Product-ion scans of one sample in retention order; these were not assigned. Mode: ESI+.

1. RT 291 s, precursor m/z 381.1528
MAJOR (above 50% of base peak): 317.1385 / 347.1496 / 365.1606 / 381.1527 | MODERATE (15-50%): 89.0598 / 171.1165 / 229.1226 / 243.1375 / 255.1383 / 257.1172 / 271.1329 / 273.1492 / 283.1326 / 289.1432 / 299.1277 / 301.1428 / 319.1548 / 329.1379 / 345.1335 / 347.1134 / 363.1441 / 364.1374

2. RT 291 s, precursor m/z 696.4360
MAJOR (above 50% of base peak): 89.0598 / 133.0860 | MODERATE (15-50%): 87.0442 / 177.1123 | MINOR (below 15%): 90.0631 / 131.0706 / 134.0894 / 175.0969 / 221.1391 / 447.3473 / 679.4123

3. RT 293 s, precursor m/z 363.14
MAJOR (above 50% of base peak): 363.1424 | MODERATE (15-50%): 89.0598 / 299.1273 / 345.1349 / 346.1684 | MINOR (below 15%): 107.0856 / 109.0649 / 145.1013 / 157.1015 / 183.1169 / 187.1119 / 215.1076 / 239.1433 / 253.1223 / 257.1156 / 271.1332 / 299.1643 / 317.1385 / 318.1367 / 327.1228 / 345.1713 / 346.1311

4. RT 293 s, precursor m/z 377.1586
MAJOR (above 50% of base peak): 377.1586 | MODERATE (15-50%): 313.1431 / 359.1504 | MINOR (below 15%): 119.0855 / 157.1014 / 195.1170 / 197.1325 / 199.1116 / 213.1273 / 215.1067 / 225.1275 / 241.1229 / 253.1226 / 269.1529 / 285.1487 / 295.1317 / 314.1427 / 315.1579 / 331.1552 / 341.1398 / 360.1450 / 360.1841

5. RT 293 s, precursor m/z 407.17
MAJOR (above 50% of base peak): 407.1691 | MODERATE (15-50%): 89.0597 / 325.1427 / 343.1552 / 373.1237 / 389.1610 / 390.1582 / 391.1357 | MINOR (below 15%): 109.0649 / 199.1114 / 211.1120 / 241.1227 / 255.1383 / 269.1175 / 283.1313 / 297.1477 / 299.1271 / 327.1597 / 345.1695 / 371.1494 / 373.1703 / 389.1207

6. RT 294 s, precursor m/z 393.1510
MAJOR (above 50% of base peak): 393.1520 | MODERATE (15-50%): 89.0598 / 313.1426 / 329.1384 / 331.1537 / 347.1497 / 357.1333 / 359.1490 / 375.1407 / 376.1383 / 377.1619 | MINOR (below 15%): 133.0860 / 171.1174 / 211.1100 / 227.1064 / 241.1223 / 255.1369 / 262.0750 / 283.1320 / 287.1280 / 301.1433 / 311.1272

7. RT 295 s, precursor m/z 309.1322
MAJOR (above 50% of base peak): 309.1315 | MODERATE (15-50%): 124.0756 / 133.1010 / 145.1010 / 159.1170 / 161.0961 / 171.1168 / 173.1322 / 187.1118 / 189.1273 / 203.1060 / 217.1227 / 236.1285 / 245.1167 / 247.1327 / 263.1286 / 264.1215 / 273.1122 / 291.1226 / 292.1187 / 292.1551 / 293.1401

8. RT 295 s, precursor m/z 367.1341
MAJOR (above 50% of base peak): 287.1271 / 333.1328 / 349.1275 / 350.1641 / 351.1445 / 367.1367 | MODERATE (15-50%): 157.1012 / 215.1061 / 217.1229 / 229.1221 / 241.1232 / 243.1376 / 257.1168 / 285.1153 / 285.1441 / 303.1277 / 303.1581 / 305.1378 / 315.1585 / 331.1518 / 333.1694 / 349.1664

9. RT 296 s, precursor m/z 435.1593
MAJOR (above 50% of base peak): 435.1609 | MODERATE (15-50%): 389.1594 / 417.1525 / 418.1521 | MINOR (below 15%): 89.0597 / 93.0700 / 109.0647 / 119.0855 / 123.0804 / 149.0230 / 173.0961 / 187.1116 / 201.0914 / 265.1223 / 267.1370 / 279.1372 / 329.1361 / 355.1526 / 371.1495 / 373.1637 / 399.1429 / 401.1608

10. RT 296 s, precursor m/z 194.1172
MAJOR (above 50% of base peak): 135.0439 / 194.1173 | MINOR (below 15%): 93.0699 / 107.0491 / 107.0856 / 109.0647 / 109.9587 / 121.0645 / 121.1012 / 135.0802 / 135.1167 / 136.0473 / 139.0754 / 149.0596 / 149.0960 / 153.0909 / 162.0546 / 167.0706 / 176.1067 / 177.0552 / 177.0906 / 177.1273

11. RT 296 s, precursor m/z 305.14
MAJOR (above 50% of base peak): 305.1376 | MODERATE (15-50%): 157.1017 / 171.1172 / 199.1118 / 241.1221 / 259.1313 / 287.1288 / 287.1640 / 288.1238 / 288.1620 | MINOR (below 15%): 105.0698 / 107.0856 / 109.0648 / 135.0801 / 136.0756 / 145.1011 / 173.0963 / 175.1116 / 189.1271 / 213.1275 / 243.1372 / 260.1290

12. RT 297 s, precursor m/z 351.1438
MAJOR (above 50% of base peak): 351.1424 | MODERATE (15-50%): 171.1161 / 173.0959 / 199.1120 / 213.1266 / 217.1226 / 241.1223 / 243.1371 / 245.1167 / 259.1326 / 269.1175 / 271.1324 / 287.1277 / 287.1633 / 305.1378 / 315.1218 / 317.1384 / 333.1328 / 333.1700 / 334.1310 / 334.1679 / 335.1492

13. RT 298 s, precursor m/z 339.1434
MAJOR (above 50% of base peak): 229.1225 / 275.1271 / 305.1372 / 321.1328 / 322.1339 / 339.1417 | MODERATE (15-50%): 159.1170 / 161.0959 / 187.1119 / 215.1066 / 231.1372 / 233.1163 / 247.1325 / 257.1167 / 259.1319 / 277.1423 / 293.1367 / 303.1219 / 303.1584 / 317.1127 / 322.1638 / 323.1492

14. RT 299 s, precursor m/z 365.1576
MAJOR (above 50% of base peak): 287.1273 / 303.1220 / 305.1371 / 333.1328 / 349.1280 / 350.1651 / 351.1439 | MODERATE (15-50%): 157.1013 / 187.1111 / 213.1277 / 215.1073 / 229.1220 / 243.1380 / 257.1164 / 259.1328 / 285.1479 / 303.1581 / 315.1584 / 331.1543 / 333.1699 / 344.1145 / 349.1654

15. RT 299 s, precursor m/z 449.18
MAJOR (above 50% of base peak): 449.1835 | MODERATE (15-50%): 109.0649 / 119.0855 / 123.0803 / 131.0853 / 189.0908 / 223.1126 / 325.1429 / 367.1550 / 385.1651 / 431.1738 / 432.1681 / 433.1428 / 447.3471 | MINOR (below 15%): 95.0495 / 147.0798 / 159.0803 / 173.0959 / 201.0912 / 255.1390 / 313.1428 / 387.1814

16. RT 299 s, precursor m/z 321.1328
MAJOR (above 50% of base peak): 321.1316 | MODERATE (15-50%): 145.1011 / 157.1013 / 161.0959 / 171.1167 / 201.1272 / 215.1064 / 229.1220 / 257.1167 / 275.1283 / 275.1635 / 277.1547 / 303.1228 / 303.1549 / 304.1198 / 304.1560 | MINOR (below 15%): 107.0856 / 133.1010 / 159.1170 / 187.1118 / 243.1383 / 257.1531

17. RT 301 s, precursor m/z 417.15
MAJOR (above 50% of base peak): 417.1494 | MINOR (below 15%): 87.0439 / 95.0488 / 95.0853 / 105.0697 / 107.0851 / 135.0797 / 157.1007 / 161.0952 / 165.0902 / 173.0959 / 245.1157 / 291.1209 / 319.1521 / 337.1271 / 347.1472 / 365.1205 / 365.1577 / 377.1548 / 383.1298 / 399.1426 / 400.1797

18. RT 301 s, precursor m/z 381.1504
MAJOR (above 50% of base peak): 301.1426 / 347.1495 / 363.1444 / 365.1605 / 381.1520 | MODERATE (15-50%): 173.0967 / 215.1070 / 229.1230 / 255.1376 / 257.1168 / 271.1326 / 273.1486 / 299.1272 / 303.1223 / 317.1381 / 319.1542 / 329.1383 / 335.1482 / 345.1333 / 346.1320 / 347.1120 / 364.1385

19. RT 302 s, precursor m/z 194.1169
MAJOR (above 50% of base peak): 135.0440 / 194.1175 | MINOR (below 15%): 79.0542 / 91.0542 / 93.0698 / 107.0490 / 107.0856 / 121.1014 / 131.0854 / 135.0801 / 135.1167 / 136.0475 / 149.0597 / 149.0961 / 170.9728 / 177.0908

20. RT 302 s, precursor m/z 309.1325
MAJOR (above 50% of base peak): 309.1321 | MODERATE (15-50%): 109.0649 / 119.0854 / 124.0756 / 145.1013 / 147.1170 / 157.1007 / 159.1166 / 175.1118 / 203.1057 / 217.1229 / 236.1276 / 245.1170 / 247.1316 / 263.1279 / 264.1222 / 273.1131 / 291.1232 / 291.1596 / 292.1193 / 292.1565 / 293.1377

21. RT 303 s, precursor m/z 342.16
MAJOR (above 50% of base peak): 173.0954 / 177.0910 / 215.1080 / 233.1172 / 261.1127 / 261.1446 / 279.1227 / 307.1173 / 307.1537 / 325.1280 | MODERATE (15-50%): 95.0855 / 109.0650 / 131.0856 / 151.0758 / 157.1015 / 161.0963 / 205.1229 / 217.1227 / 219.1017 / 243.1373 / 289.1075 / 325.1634

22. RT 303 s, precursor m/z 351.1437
MAJOR (above 50% of base peak): 351.1421 | MODERATE (15-50%): 157.1018 / 171.1167 / 187.1120 / 199.1115 / 213.1282 / 217.1223 / 241.1221 / 243.1394 / 259.1314 / 269.1172 / 287.1272 / 287.1627 / 289.1429 / 305.1378 / 315.1584 / 317.1377 / 333.1335 / 333.1693 / 334.1308 / 334.1671 / 335.1490

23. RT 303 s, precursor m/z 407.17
MAJOR (above 50% of base peak): 407.1681 | MODERATE (15-50%): 87.0442 / 89.0598 / 103.0387 / 133.0858 / 255.1391 / 325.1436 / 343.1549 / 345.1695 / 389.1610 / 390.1575 / 391.1315 | MINOR (below 15%): 157.1008 / 159.0807 / 241.1220 / 283.1329 / 297.1478 / 327.1571 / 345.1330 / 362.1615 / 371.1498 / 373.1251

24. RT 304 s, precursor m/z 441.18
MAJOR (above 50% of base peak): 343.1542 / 361.1264 / 361.1662 / 379.1352 / 389.1637 / 407.1224 / 407.1774 | MODERATE (15-50%): 83.0493 / 95.0490 / 107.0856 / 157.1013 / 255.1379 / 301.1429 / 325.1429 / 333.1334 / 343.1169 / 347.1482 / 371.1484 / 377.1604 / 389.1215 / 401.1596 / 425.1431

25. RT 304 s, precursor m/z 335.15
MAJOR (above 50% of base peak): 335.1475 | MODERATE (15-50%): 229.1224 / 271.1323 / 289.1438 / 317.1385 / 318.1362 | MINOR (below 15%): 107.0854 / 109.0648 / 145.1016 / 157.1014 / 159.1172 / 171.1165 / 173.0966 / 199.1112 / 201.1272 / 215.1432 / 227.1431 / 243.1378 / 290.1409 / 299.1279 / 317.1746 / 318.1724

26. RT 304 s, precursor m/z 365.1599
MAJOR (above 50% of base peak): 243.1380 / 259.1329 / 285.1479 / 287.1273 / 303.1585 / 305.1379 / 315.1587 / 331.1542 / 333.1325 / 333.1696 / 349.1245 / 349.1651 / 351.1435 | MODERATE (15-50%): 171.1169 / 187.1116 / 215.1073 / 229.1228 / 257.1162 / 287.1639 / 303.1225 / 332.1534 / 350.1638

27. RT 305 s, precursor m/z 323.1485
MAJOR (above 50% of base peak): 323.1473 | MODERATE (15-50%): 113.0596 / 157.1016 / 159.1169 / 161.0955 / 171.1170 / 173.0964 / 175.1118 / 187.1113 / 189.1269 / 203.1062 / 213.1272 / 217.1217 / 259.1330 / 277.1420 / 279.1706 / 287.1275 / 305.1388 / 305.1743 / 306.1353 / 307.1539 | MINOR (below 15%): 231.1381

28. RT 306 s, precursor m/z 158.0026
MAJOR (above 50% of base peak): 125.0025 | MODERATE (15-50%): 97.0076 / 106.9919 | MINOR (below 15%): 78.9972 / 88.9685 / 90.9477 / 95.0855 / 107.9504 / 125.9610 / 128.9506 / 135.9453 / 146.9612 / 148.0184 / 153.9558

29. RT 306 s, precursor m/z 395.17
MAJOR (above 50% of base peak): 361.1273 / 361.1648 / 377.1600 / 379.1332 / 395.1667 | MODERATE (15-50%): 225.1274 / 243.1370 / 257.1158 / 269.1516 / 271.1322 / 285.1480 / 287.1273 / 313.1423 / 315.1212 / 315.1580 / 331.1539 / 333.1323 / 333.1692 / 343.1542 / 359.1490 / 378.1574 / 379.1828

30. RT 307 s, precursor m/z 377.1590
MAJOR (above 50% of base peak): 377.1577 | MODERATE (15-50%): 359.1494 | MINOR (below 15%): 95.0491 / 107.0856 / 109.0648 / 147.0804 / 171.1162 / 211.1118 / 215.1067 / 225.1278 / 229.1223 / 253.1221 / 267.1382 / 271.1324 / 285.1485 / 297.1473 / 313.1431 / 315.1581 / 331.1539 / 332.1514 / 341.1384 / 360.1467

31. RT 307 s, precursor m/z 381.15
MAJOR (above 50% of base peak): 301.1426 / 317.1379 / 319.1535 / 347.1492 / 363.1448 / 365.1598 / 381.1519 | MODERATE (15-50%): 171.1167 / 173.0961 / 213.1277 / 215.1069 / 243.1381 / 255.1379 / 257.1176 / 271.1324 / 273.1481 / 289.1426 / 299.1273 / 329.1375 / 335.1487 / 345.1330 / 345.1700

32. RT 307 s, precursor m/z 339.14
MAJOR (above 50% of base peak): 275.1273 / 305.1376 / 317.1130 / 321.1336 / 323.1490 / 339.1415 | MODERATE (15-50%): 159.1168 / 173.0959 / 187.1118 / 229.1224 / 231.1380 / 233.1168 / 247.1325 / 259.1327 / 277.1431 / 287.1273 / 293.1361 / 303.1220 / 303.1581 / 322.1315 / 322.1680 / 323.1119

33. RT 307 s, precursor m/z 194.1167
MAJOR (above 50% of base peak): 135.0441 / 194.1175 | MINOR (below 15%): 91.0544 / 93.0699 / 95.0492 / 95.0857 / 107.0490 / 107.0856 / 109.0647 / 109.9585 / 121.0648 / 121.1013 / 131.0856 / 135.0802 / 135.1169 / 136.0475 / 139.0753 / 149.0597 / 149.0961 / 153.0909 / 170.9728 / 177.0905

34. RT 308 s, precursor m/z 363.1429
MAJOR (above 50% of base peak): 363.1415 | MODERATE (15-50%): 287.1388 / 317.1379 / 345.1339 / 345.1687 / 346.1670 | MINOR (below 15%): 107.0855 / 157.1012 / 159.1169 / 171.1168 / 215.1066 / 229.1223 / 243.1381 / 255.1380 / 257.1175 / 271.1323 / 299.1276 / 299.1635 / 301.1435 / 327.1594 / 346.1299 / 347.1483

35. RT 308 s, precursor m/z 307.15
MAJOR (above 50% of base peak): 307.1529 | MODERATE (15-50%): 145.1013 / 157.1009 / 159.1163 / 173.0959 / 173.1328 / 229.1223 / 243.1381 / 289.1440 / 290.1399 | MINOR (below 15%): 107.0854 / 119.0855 / 124.0758 / 152.0705 / 159.0800 / 172.1333 / 201.0912 / 201.1275 / 215.1069 / 243.1015 / 261.1119 / 261.1487

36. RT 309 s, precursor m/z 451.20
MAJOR (above 50% of base peak): 89.0598 / 389.1578 / 417.1486 / 434.1901 / 435.1627 / 447.3449 / 451.2057 | MODERATE (15-50%): 87.0442 / 103.0390 / 107.0855 / 109.0647 / 135.0802 / 147.0803 / 161.0961 / 295.1313 / 353.1357 / 353.1757 / 371.1486 / 387.1431 / 399.1415 / 415.1758 / 433.1877

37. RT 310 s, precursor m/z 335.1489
MAJOR (above 50% of base peak): 335.1475 | MODERATE (15-50%): 229.1221 / 271.1319 / 289.1432 / 317.1386 / 318.1360 | MINOR (below 15%): 109.0649 / 119.0857 / 145.1016 / 157.1015 / 159.1166 / 171.1170 / 173.0968 / 183.1167 / 185.1326 / 187.1123 / 197.1325 / 215.1061 / 243.1378 / 290.1414 / 299.1277 / 317.1747

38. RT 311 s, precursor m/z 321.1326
MAJOR (above 50% of base peak): 321.1317 | MODERATE (15-50%): 157.1010 / 171.1171 / 187.1115 / 215.1071 / 229.1226 / 257.1175 / 257.1528 / 275.1277 / 285.1484 / 303.1226 / 303.1590 / 304.1557 | MINOR (below 15%): 119.0856 / 131.0856 / 159.0805 / 159.1171 / 173.0962 / 189.0908 / 211.1119 / 215.1436 / 275.1638

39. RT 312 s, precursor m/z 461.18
MAJOR (above 50% of base peak): 461.1819 | MODERATE (15-50%): 93.0698 / 107.0855 / 109.0650 / 135.0801 / 447.3471 | MINOR (below 15%): 83.0492 / 87.0443 / 95.0493 / 95.0857 / 119.0857 / 121.0648 / 145.1017 / 159.0802 / 173.0961 / 177.0909 / 181.0852 / 219.1014 / 237.1277 / 345.1325 / 421.1471 / 443.1686

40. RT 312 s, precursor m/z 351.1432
MAJOR (above 50% of base peak): 351.1420 | MODERATE (15-50%): 157.1015 / 171.1158 / 173.0965 / 187.1118 / 199.1115 / 227.1075 / 241.1228 / 243.1367 / 245.1161 / 271.1323 / 287.1275 / 287.1643 / 289.1432 / 305.1374 / 315.1217 / 315.1589 / 317.1378 / 333.1326 / 333.1707 / 334.1301 / 335.1487

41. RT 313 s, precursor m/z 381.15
MAJOR (above 50% of base peak): 301.1424 / 317.1378 / 329.1377 / 347.1487 / 363.1440 / 365.1594 / 381.1517 | MODERATE (15-50%): 157.1012 / 171.1167 / 173.0957 / 185.1324 / 215.1074 / 225.1279 / 229.1229 / 243.1380 / 255.1397 / 271.1322 / 289.1425 / 299.1273 / 319.1536 / 345.1325 / 364.1838

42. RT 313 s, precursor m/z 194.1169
MAJOR (above 50% of base peak): 135.0440 / 194.1175 | MINOR (below 15%): 93.0698 / 107.0491 / 107.0854 / 121.0645 / 121.1011 / 131.0853 / 135.0802 / 135.1165 / 136.0471 / 149.0594 / 149.0961 / 153.0909 / 177.0908

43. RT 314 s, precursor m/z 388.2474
MAJOR (above 50% of base peak): 388.2482 | MINOR (below 15%): 83.0492 / 107.0855 / 119.0856 / 133.1012 / 146.0965 / 149.0961 / 157.1014 / 187.1115 / 189.0912 / 215.1072 / 261.1124 / 289.1431 / 307.1568 / 325.1408 / 327.1579 / 335.1491 / 343.1531 / 353.1240 / 353.1633 / 371.1470 / 371.1857

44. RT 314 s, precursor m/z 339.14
MAJOR (above 50% of base peak): 259.1325 / 275.1277 / 277.1428 / 293.1382 / 305.1375 / 317.1129 / 323.1491 / 339.1416 | MODERATE (15-50%): 119.0856 / 145.1013 / 159.1166 / 187.1117 / 229.1228 / 231.1378 / 247.1322 / 257.1174 / 303.1217 / 316.1200 / 321.1338 / 321.1699 / 322.1313 / 322.1683

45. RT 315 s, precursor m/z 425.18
MAJOR (above 50% of base peak): 327.1585 / 345.1388 / 345.1666 / 363.1433 / 373.1668 / 391.1340 / 391.1844 / 409.1431 | MODERATE (15-50%): 107.0856 / 109.0648 / 255.1377 / 257.1179 / 271.1328 / 283.1317 / 285.1473 / 287.1281 / 301.1439 / 327.1225 / 343.1544 / 373.1244 / 390.1615 / 407.1703

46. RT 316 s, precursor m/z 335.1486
MAJOR (above 50% of base peak): 335.1471 | MODERATE (15-50%): 145.1012 / 159.1168 / 187.1121 / 215.1424 / 229.1220 / 243.1388 / 271.1328 / 289.1432 / 299.1270 / 317.1382 / 318.1383 / 318.1713 | MINOR (below 15%): 157.1008 / 161.0965 / 171.1167 / 173.1326 / 197.1324 / 215.1074 / 225.1275 / 317.1739 / 319.1544

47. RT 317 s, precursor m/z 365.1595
MAJOR (above 50% of base peak): 243.1383 / 287.1274 / 303.1221 / 303.1587 / 305.1375 / 315.1581 / 331.1537 / 333.1325 / 333.1700 / 344.1159 / 351.1434 | MODERATE (15-50%): 107.0852 / 119.0857 / 157.1019 / 215.1072 / 259.1325 / 315.1219 / 331.1163 / 349.1245 / 349.1629 / 350.1653 / 351.1815

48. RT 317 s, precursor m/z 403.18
MAJOR (above 50% of base peak): 403.1740 | MINOR (below 15%): 93.0700 / 95.0491 / 107.0853 / 109.0650 / 119.0855 / 123.0805 / 135.0803 / 159.1170 / 171.1172 / 201.0916 / 211.1126 / 305.1382 / 323.1487 / 339.1605 / 351.1432 / 357.1715 / 363.1420 / 369.1550 / 385.1251 / 385.1688 / 386.1620

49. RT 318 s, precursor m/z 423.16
MAJOR (above 50% of base peak): 297.1482 / 313.1427 / 315.1583 / 343.1539 / 361.1642 / 371.1485 / 389.1617 / 405.1490 / 406.1469 / 406.2122 / 407.1747 | MODERATE (15-50%): 145.1011 / 163.0752 / 171.1167 / 187.1113 / 199.1117 / 211.1118 / 229.1220 / 299.1634 / 325.1433 / 359.1487 / 387.1377

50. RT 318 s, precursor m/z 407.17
MAJOR (above 50% of base peak): 407.1663 | MODERATE (15-50%): 283.1310 / 325.1421 / 327.1577 / 343.1533 / 345.1691 / 361.1628 / 371.1465 / 373.1230 / 389.1583 / 390.1539 / 391.1821 | MINOR (below 15%): 105.0696 / 119.0852 / 157.1007 / 171.1164 / 183.1161 / 301.1409 / 309.1469 / 344.1526 / 373.1638 / 391.1370

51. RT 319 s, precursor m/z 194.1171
MAJOR (above 50% of base peak): 135.0440 / 194.1174 | MINOR (below 15%): 81.0701 / 89.0596 / 93.0698 / 105.0695 / 107.0491 / 107.0856 / 109.0646 / 109.9587 / 121.0648 / 121.1011 / 131.0853 / 135.0800 / 135.1168 / 136.0474 / 149.0962 / 177.0903 / 177.1275

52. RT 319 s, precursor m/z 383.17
MAJOR (above 50% of base peak): 259.1325 / 275.1271 / 285.1481 / 303.1220 / 303.1581 / 321.1321 / 331.1170 / 331.1537 / 349.1277 / 349.1652 / 367.1366 / 367.1798 / 383.1661 | MODERATE (15-50%): 171.1167 / 199.1112 / 203.1060 / 287.1275 / 301.1429 / 319.1534 / 321.1690 / 365.1613 / 366.1603

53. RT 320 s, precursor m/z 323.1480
MAJOR (above 50% of base peak): 113.0597 / 323.1468 | MODERATE (15-50%): 145.1010 / 217.1228 / 231.1379 / 259.1322 / 289.1426 / 305.1381 / 306.1359 / 307.1540 | MINOR (below 15%): 119.0857 / 157.1005 / 159.1167 / 171.1170 / 173.0953 / 175.1115 / 199.1114 / 203.1066 / 241.1221 / 277.1436 / 283.1414 / 287.1272

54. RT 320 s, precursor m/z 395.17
MAJOR (above 50% of base peak): 315.1586 / 331.1536 / 333.1323 / 343.1546 / 361.1272 / 361.1654 / 377.1599 / 379.1341 / 395.1659 | MODERATE (15-50%): 157.1012 / 173.0961 / 243.1380 / 269.1526 / 271.1325 / 285.1485 / 287.1274 / 313.1426 / 315.1219 / 333.1702 / 359.1487 / 378.1550 / 379.1830

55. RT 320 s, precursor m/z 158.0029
MAJOR (above 50% of base peak): 125.0025 | MODERATE (15-50%): 97.0076 / 106.9919 | MINOR (below 15%): 78.9972 / 88.9685 / 90.9477 / 125.9609 / 128.9507 / 135.9453 / 146.9613 / 148.0186 / 153.9559

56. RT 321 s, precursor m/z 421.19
MAJOR (above 50% of base peak): 421.1900 | MODERATE (15-50%): 339.1593 / 341.1373 / 341.1750 / 357.1701 / 359.1477 / 387.1395 / 403.1804 / 405.1506 | MINOR (below 15%): 109.0647 / 135.0803 / 173.0958 / 183.1170 / 225.1280 / 297.1466 / 311.1631 / 375.1447 / 385.1661 / 387.1823 / 403.1361 / 404.1356 / 404.1772

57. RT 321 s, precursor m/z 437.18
MAJOR (above 50% of base peak): 419.1719 / 437.1760 | MODERATE (15-50%): 83.0494 / 87.0443 / 107.0857 / 109.0652 / 145.1010 / 227.1069 / 255.1378 / 267.1379 / 313.1429 / 339.1595 / 355.1544 / 357.1323 / 357.1708 / 373.1657 / 375.1404 / 385.1685 / 401.1584 / 403.1780 / 420.1636 / 421.1396

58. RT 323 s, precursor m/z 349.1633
MAJOR (above 50% of base peak): 349.1637 | MODERATE (15-50%): 257.1529 / 285.1481 / 303.1586 / 313.1421 / 331.1542 / 332.1513 / 333.1330 | MINOR (below 15%): 109.0648 / 119.0856 / 133.1011 / 157.1013 / 159.1169 / 171.1170 / 215.1069 / 229.1225 / 239.1429 / 243.1380 / 267.1384 / 285.1124 / 315.1591 / 331.1162

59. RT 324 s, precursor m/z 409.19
MAJOR (above 50% of base peak): 329.1374 / 347.1488 / 357.1327 / 375.1420 / 393.1521 | MODERATE (15-50%): 135.0803 / 157.1010 / 227.1072 / 255.1376 / 257.1530 / 283.1326 / 285.1484 / 301.1460 / 327.1584 / 329.1739 / 345.1341 / 345.1701 / 373.1645 / 374.1655 / 375.1886 / 391.1298 / 391.1812

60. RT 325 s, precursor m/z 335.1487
MAJOR (above 50% of base peak): 335.1471 | MODERATE (15-50%): 157.1013 / 159.1169 / 201.1271 / 229.1219 / 243.1376 / 271.1323 / 289.1429 / 317.1382 / 318.1364 | MINOR (below 15%): 105.0698 / 133.1013 / 143.0856 / 145.1012 / 164.0706 / 171.1164 / 173.0962 / 187.1115 / 290.1422 / 299.1276 / 318.1727 / 319.1519

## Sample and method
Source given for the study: environmental samples
Acquired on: Q Exactive
Preparation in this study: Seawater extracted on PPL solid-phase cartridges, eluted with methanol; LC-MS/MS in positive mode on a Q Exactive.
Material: seawater dissolved organic matter
Extract: PPL solid-phase extraction
Method: positive mode
Study: Marine DOM Hawaii K-Bay Survey
MassIVE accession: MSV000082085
